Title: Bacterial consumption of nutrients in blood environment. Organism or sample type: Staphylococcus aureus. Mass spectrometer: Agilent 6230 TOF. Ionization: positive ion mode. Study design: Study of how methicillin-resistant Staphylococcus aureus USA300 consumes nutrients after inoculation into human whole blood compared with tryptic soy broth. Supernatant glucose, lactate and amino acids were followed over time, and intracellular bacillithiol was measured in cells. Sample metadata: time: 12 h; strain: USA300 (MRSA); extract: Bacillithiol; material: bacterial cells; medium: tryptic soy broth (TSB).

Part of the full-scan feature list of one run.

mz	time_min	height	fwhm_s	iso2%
546.403	1.49	9.2e3	7	-
549.321	1.49	8.9e3	5	-
468.397	1.49	8.1e3	6	-
938.677	1.51	4.8e4	5	-
365.164	1.51	4.6e4	5	-
302.140	1.51	4.1e4	7	-
523.345	1.51	4.0e4	6	-
528.416	1.51	3.7e4	3	-
175.172	1.51	3.3e4	4	-
55.054	1.51	3.2e4	5	-
127.050	1.51	2.5e4	4	-
668.369	1.51	2.2e4	67	-
177.056	1.51	2.0e4	4	-
570.461	1.51	1.8e4	7	-
526.437	1.51	1.2e4	118	-
128.071	1.51	1.2e4	5	-
424.369	1.51	8.7e3	12	-
185.095	1.52	4.7e4	6	-
268.218	1.52	3.0e4	4	-
952.691	1.52	2.6e4	9	-
211.149	1.52	2.5e4	3	-
673.323	1.52	2.3e4	239	-
379.199	1.52	2.0e4	95	-
712.394	1.52	1.9e4	47	-
717.349	1.52	1.9e4	238	-
578.391	1.52	1.4e4	5	-
160.094	1.52	1.4e4	7	-
761.373	1.52	1.3e4	236	-
756.416	1.52	1.2e4	85	-
580.320	1.52	1.2e4	178	-
369.338	1.52	1.1e4	4	-
789.370	1.52	1.0e4	204	-
84.044	1.54	3.9e4	5	-
380.189	1.54	1.8e4	7	-
156.068	1.54	1.7e4	10	-
246.107	1.54	1.6e4	6	-
284.166	1.54	1.5e4	6	-
393.213	1.54	1.3e4	16	-
310.124	1.54	1.2e4	6	-
210.174	1.56	4.0e4	4	-
106.047	1.56	3.4e4	8	-
174.081	1.56	3.1e4	6	-
135.106	1.56	3.0e4	6	-
242.123	1.56	2.8e4	6	-
406.335	1.56	2.8e4	9	-
561.237	1.56	2.1e4	238	-
113.035	1.56	2.0e4	4	-
565.369	1.56	1.8e4	48	-
325.133	1.56	1.8e4	6	-
371.136	1.56	1.2e4	12	-
726.462	1.56	1.2e4	6	-
82.034	1.56	1.0e4	7	-
244.191	1.56	9.3e3	6	-
779.495	1.56	8.5e3	103	-
269.111	1.57	4.6e4	16	-
208.064	1.57	4.5e4	4	-
728.481	1.57	4.3e4	4	-
291.104	1.57	4.1e4	4	-
435.207	1.57	2.7e4	237	-
140.076	1.57	2.6e4	9	-
537.397	1.57	2.5e4	9	-
616.469	1.57	2.4e4	5	-
823.310	1.57	2.4e4	99	-
621.424	1.57	2.0e4	7	-
300.117	1.57	1.9e4	11	-
181.145	1.57	1.9e4	11	-
322.190	1.57	1.8e4	90	-
451.310	1.57	1.8e4	11	-
551.360	1.57	1.7e4	102	-
483.174	1.57	1.5e4	5	-
587.553	1.57	1.5e4	12	-
469.205	1.57	1.4e4	4	-
279.155	1.57	1.4e4	5	-
368.156	1.57	1.2e4	5	-
483.264	1.57	1.2e4	35	-
430.169	1.57	9.4e3	6	-
377.202	1.57	9.3e3	6	-
502.266	1.57	8.0e3	27	-
719.421	1.59	3.9e4	4	-
144.102	1.59	2.8e4	4	-
700.451	1.59	2.6e4	5	-
276.150	1.59	2.5e4	6	-
679.454	1.59	2.4e4	5	-
674.507	1.59	2.1e4	5	-
453.213	1.59	2.0e4	22	-
400.181	1.59	1.9e4	6	-
411.187	1.59	1.5e4	34	-
769.306	1.59	1.2e4	10	-
278.128	1.59	1.1e4	7	-
436.235	1.59	9.9e3	6	-
434.260	1.59	9.7e3	5	-
371.228	1.59	9.0e3	5	-
441.227	1.59	8.6e3	24	-
166.098	1.59	7.8e3	5	-
597.324	1.59	7.7e3	4	-
164.094	1.61	3.9e4	9	-
352.160	1.61	3.0e4	5	-
278.218	1.61	2.4e4	224	-
203.109	1.61	2.4e4	7	-
462.219	1.61	1.8e4	21	-
519.222	1.61	1.5e4	5	-
138.056	1.61	1.4e4	4	-
473.113	1.61	1.3e4	17	-
282.126	1.61	1.0e4	6	-
355.233	1.61	8.7e3	90	-
458.384	1.61	8.4e3	13	-
281.118	1.62	4.6e4	9	-
200.097	1.62	4.2e4	10	-
298.135	1.62	3.5e4	7	-
90.055	1.62	3.2e4	9	-
159.080	1.62	2.0e4	5	-
676.212	1.62	2.0e4	11	-
541.248	1.62	1.9e4	238	-
217.117	1.62	1.9e4	4	-
360.985	1.62	1.8e4	15	-
686.436	1.62	1.6e4	4	-
91.075	1.62	1.3e4	7	-
376.194	1.62	1.2e4	14	-
476.322	1.62	1.1e4	23	-
159.110	1.62	1.1e4	4	-
90.088	1.62	1.0e4	15	-
338.159	1.62	9.4e3	7	-
426.217	1.62	8.5e3	10	-
87.056	1.64	4.2e4	6	-
677.374	1.64	4.0e4	6	-
291.198	1.64	2.9e4	9	-
654.233	1.64	2.4e4	11	-
517.253	1.64	2.1e4	20	-
471.116	1.64	2.0e4	41	-
178.114	1.64	1.9e4	8	-
405.097	1.64	1.7e4	6	-
235.143	1.64	1.4e4	7	-
497.210	1.64	1.2e4	4	-
469.194	1.64	1.1e4	12	-
513.276	1.64	9.9e3	4	-
465.249	1.64	9.8e3	4	-
199.095	1.64	9.1e3	4	-
405.250	1.64	8.2e3	10	-
391.273	1.64	7.2e3	4	-
665.431	1.66	2.1e4	14	-
92.071	1.66	1.6e4	8	-
127.050	1.66	1.6e4	4	-
660.490	1.66	1.6e4	6	-
221.132	1.66	1.4e4	5	-
98.060	1.66	1.2e4	16	-
921.446	1.66	1.0e4	305	-
293.114	1.66	9.9e3	4	-
358.239	1.67	4.6e4	6	-
129.103	1.67	4.4e4	14	-
317.275	1.67	4.1e4	6	-
121.117	1.67	4.0e4	13	-
88.040	1.67	3.1e4	13	-
329.153	1.67	2.9e4	6	-
169.069	1.67	1.5e4	78	-
399.240	1.67	1.4e4	8	-
901.449	1.67	1.2e4	4	-
581.303	1.67	9.3e3	12	-
649.345	1.69	4.4e4	6	-
160.099	1.69	3.8e4	8	-
234.103	1.69	3.3e4	9	-
175.101	1.69	3.2e4	15	-
163.130	1.69	2.4e4	9	-
245.085	1.69	1.8e4	7	-
144.135	1.69	1.6e4	15	-
644.389	1.69	1.1e4	5	-
377.330	1.69	1.1e4	11	-
145.124	1.69	1.1e4	4	-
129.060	1.69	1.0e4	10	-
554.214	1.71	2.7e4	6	-
165.115	1.71	1.8e4	19	-
424.370	1.71	8.0e3	159	-
71.050	1.71	7.5e3	7	-
259.190	1.71	7.1e3	8	-
155.120	1.72	3.5e4	6	-
162.147	1.72	1.9e4	20	-
201.092	1.72	1.6e4	8	-
246.095	1.72	1.4e4	9	-
259.104	1.72	1.4e4	5	-
161.130	1.72	1.2e4	11	-
263.109	1.72	9.6e3	10	-
310.200	1.72	9.5e3	10	-
557.276	1.72	8.6e3	9	-
319.145	1.72	7.3e3	31	-
432.275	1.72	6.9e3	18	-
669.368	1.72	6.0e3	17	-
115.090	1.74	3.2e4	5	-
387.195	1.74	3.0e4	6	-
157.100	1.74	2.7e4	6	-
601.232	1.74	2.0e4	12	-
197.127	1.74	1.4e4	6	-
244.141	1.74	1.1e4	17	-
256.056	1.74	9.6e3	9	-
187.095	1.74	7.6e3	6	-
371.226	1.74	7.4e3	9	-
461.091	1.74	6.9e3	6	-
142.106	1.74	5.9e3	5	-
245.141	1.76	3.6e4	8	-
439.111	1.76	1.9e4	7	-
76.041	1.76	1.7e4	6	-
552.350	1.76	9.1e3	10	-
